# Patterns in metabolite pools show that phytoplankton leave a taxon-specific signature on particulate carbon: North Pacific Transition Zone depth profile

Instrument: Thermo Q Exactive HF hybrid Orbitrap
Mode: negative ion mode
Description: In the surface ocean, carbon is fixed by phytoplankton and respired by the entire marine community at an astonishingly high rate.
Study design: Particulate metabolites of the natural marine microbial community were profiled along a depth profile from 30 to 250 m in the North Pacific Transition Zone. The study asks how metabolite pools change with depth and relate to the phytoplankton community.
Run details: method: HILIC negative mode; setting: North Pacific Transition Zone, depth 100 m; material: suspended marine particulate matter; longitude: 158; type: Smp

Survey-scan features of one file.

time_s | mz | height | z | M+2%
1200 | 157.015 | 1.0e5 | - | -
1201 | 111.019 | 1.1e5 | - | -
1202 | 60.974 | 2.5e5 | - | -
1202 | 147.067 | 1.3e5 | - | -
1202 | 100.039 | 9.4e4 | - | -
1202 | 280.874 | 9.1e4 | - | -
1203 | 114.019 | 8.7e4 | - | -
1204 | 135.944 | 4.7e5 | - | -
1204 | 235.905 | 1.4e5 | - | -
1204 | 91.039 | 9.3e4 | - | -
1205 | 223.798 | 1.4e5 | - | -
1211 | 189.078 | 1.9e5 | - | -
1211 | 103.998 | 1.1e5 | - | -
1212 | 107.933 | 1.1e5 | - | -
1213 | 134.035 | 4.8e5 | - | -
1213 | 107.024 | 4.4e5 | - | -
1213 | 122.035 | 4.2e5 | - | -
1213 | 95.024 | 3.7e5 | - | -
1213 | 81.045 | 3.3e5 | - | -
1213 | 98.024 | 3.3e5 | - | -
1213 | 108.019 | 3.1e5 | - | -
1213 | 130.040 | 2.9e5 | - | -
1213 | 125.035 | 2.9e5 | - | -
1213 | 157.051 | 2.8e5 | - | -
1213 | 159.067 | 2.7e5 | - | -
1213 | 111.019 | 2.5e5 | - | -
1213 | 149.046 | 2.4e5 | - | -
1213 | 97.040 | 2.2e5 | - | -
1213 | 137.035 | 2.2e5 | - | -
1213 | 114.019 | 1.8e5 | - | -
1213 | 113.035 | 1.7e5 | - | -
1213 | 138.066 | 1.7e5 | - | -
1213 | 186.078 | 1.7e5 | - | -
1213 | 160.051 | 1.5e5 | - | -
1214 | 288.887 | 1.1e5 | - | -
1215 | 60.979 | 1.8e5 | - | -
1216 | 97.972 | 1.3e5 | - | -
1216 | 394.852 | 1.1e5 | - | -
1218 | 101.035 | 1.9e5 | - | -
1219 | 65.997 | 3.6e5 | - | -
